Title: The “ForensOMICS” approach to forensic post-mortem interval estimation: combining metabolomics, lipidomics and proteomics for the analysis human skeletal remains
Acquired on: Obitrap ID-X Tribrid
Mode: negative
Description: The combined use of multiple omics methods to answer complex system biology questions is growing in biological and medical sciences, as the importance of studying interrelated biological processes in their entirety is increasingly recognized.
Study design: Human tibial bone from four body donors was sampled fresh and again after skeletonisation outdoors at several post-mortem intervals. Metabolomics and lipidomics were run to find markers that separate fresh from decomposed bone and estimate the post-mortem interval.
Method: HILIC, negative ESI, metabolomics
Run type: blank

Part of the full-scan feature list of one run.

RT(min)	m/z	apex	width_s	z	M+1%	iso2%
6.76	217.878	8.4e4	1	-	-	-
6.77	243.899	7.1e5	1	-	-	-
6.77	187.861	3.7e5	2	1	3	50
6.77	216.880	3.0e5	2	-	-	-
6.77	245.895	2.7e5	1	-	-	-
6.77	218.876	1.8e5	2	-	-	-
6.77	119.947	7.6e4	1	-	-	-
6.78	193.854	1.2e5	3	-	-	-
6.78	191.858	3.2e5	3	-	-	-
6.79	197.808	2.4e6	3	1	2	46
6.79	195.811	2.0e6	3	-	-	-
6.79	189.861	3.3e5	3	-	-	-
6.79	209.949	2.3e5	3	1	11	13
6.79	201.802	2.2e5	4	-	-	-
6.79	193.816	1.2e5	3	-	-	-
6.79	163.840	3.5e5	10	-	-	-
6.79	165.837	3.3e5	10	-	-	-
6.79	266.804	9.5e4	4	-	-	-
6.79	119.947	8.8e4	6	-	-	-
6.80	166.836	2.1e5	9	-	-	-
6.80	134.895	7.5e4	2	-	-	-
6.80	208.845	6.8e4	9	-	-	-
6.80	164.839	2.8e5	9	-	-	-
6.81	268.801	1.4e5	10	-	-	-
6.81	210.842	9.1e4	9	-	-	-
6.81	180.860	8.6e4	9	-	-	-
6.81	158.847	8.4e4	11	-	-	-
6.83	258.819	1.0e5	11	-	-	-
6.85	255.822	1.6e6	10	-	-	-
6.85	257.819	1.5e6	10	-	-	-
6.85	160.842	1.5e6	11	-	-	-
6.85	162.839	1.3e6	11	-	-	-
6.85	297.869	2.1e5	11	-	-	-
6.85	263.889	1.2e5	11	-	-	-
6.85	256.822	1.1e5	11	-	-	-
6.85	219.845	7.3e4	5	-	-	-
6.85	259.816	5.0e5	10	-	-	-
6.85	164.837	3.8e5	11	-	-	-
6.85	299.866	2.2e5	11	-	-	-
6.85	301.863	7.4e4	5	-	-	-
6.86	253.827	8.9e4	10	-	-	-
6.86	232.854	7.1e4	4	-	-	-
6.89	153.869	9.2e4	9	-	-	-
6.89	134.895	9.2e4	2	-	-	-
6.89	167.835	1.0e5	9	-	-	-
6.89	119.947	8.1e4	1	-	-	-
6.91	209.949	2.1e5	3	1	11	14
6.91	119.947	8.7e4	3	-	-	-
6.91	270.798	8.4e4	5	-	-	-
6.92	189.861	3.0e5	3	-	-	-
6.92	191.858	3.1e5	3	-	-	-
6.92	193.854	1.2e5	3	-	-	-
6.93	261.892	1.9e5	11	-	-	-
6.93	216.880	3.1e5	2	-	-	-
6.93	218.876	2.0e5	2	-	-	-
6.94	243.899	9.3e5	1	-	-	-
6.94	187.861	4.0e5	2	1	2	52
6.94	245.895	3.5e5	1	-	-	-
6.94	192.856	1.7e5	2	-	-	-
6.94	190.859	2.4e5	2	-	-	-
6.94	208.935	1.5e5	2	-	-	-
6.94	217.878	9.3e4	1	-	-	-
6.94	123.902	9.2e4	4	-	-	-
6.94	169.834	7.4e4	2	-	-	-
6.95	286.912	7.0e4	2	-	-	-
6.97	146.966	9.9e5	2	-	-	-
6.98	129.976	9.4e4	2	-	-	-
6.99	146.966	1.0e6	1	-	-	-
7.00	197.963	1.3e5	85	-	-	-
7.02	123.902	7.0e4	3	-	-	-
7.02	146.966	1.1e6	3	-	-	-
7.09	129.976	1.2e5	2	-	-	-
7.09	146.966	1.1e6	4	1	0	-
7.10	112.986	1.4e6	18	-	-	-
7.10	129.976	1.2e5	3	-	-	-
7.12	132.868	8.9e4	4	-	-	-
7.12	123.902	7.8e4	5	-	-	-
7.16	146.966	1.0e6	2	-	-	-
7.17	112.986	1.3e6	4	-	-	-
7.20	112.986	1.2e6	1	-	-	-
7.20	129.976	1.1e5	3	-	-	-
7.23	129.976	1.2e5	2	-	-	-
7.23	112.986	1.3e6	2	-	-	-
7.25	129.976	1.1e5	1	-	-	-
7.26	146.966	1.1e6	10	1	0	-
7.30	112.986	1.4e6	4	-	-	-
7.31	129.976	1.2e5	2	-	-	-
7.34	129.976	1.1e5	2	-	-	-
7.36	146.966	1.1e6	1	1	0	2
7.36	112.986	1.5e6	4	-	-	-
7.38	132.868	8.6e4	1	-	-	-
7.38	123.902	7.4e4	6	-	-	-
7.38	146.966	1.1e6	3	-	-	-
7.40	129.976	1.2e5	3	-	-	-
7.46	129.976	1.1e5	5	-	-	-
7.47	112.986	1.5e6	2	-	-	-
7.48	112.986	1.4e6	2	-	-	-
7.49	132.868	8.5e4	8	-	-	-
7.52	112.986	1.5e6	4	-	-	-
7.54	123.902	7.0e4	1	-	-	-
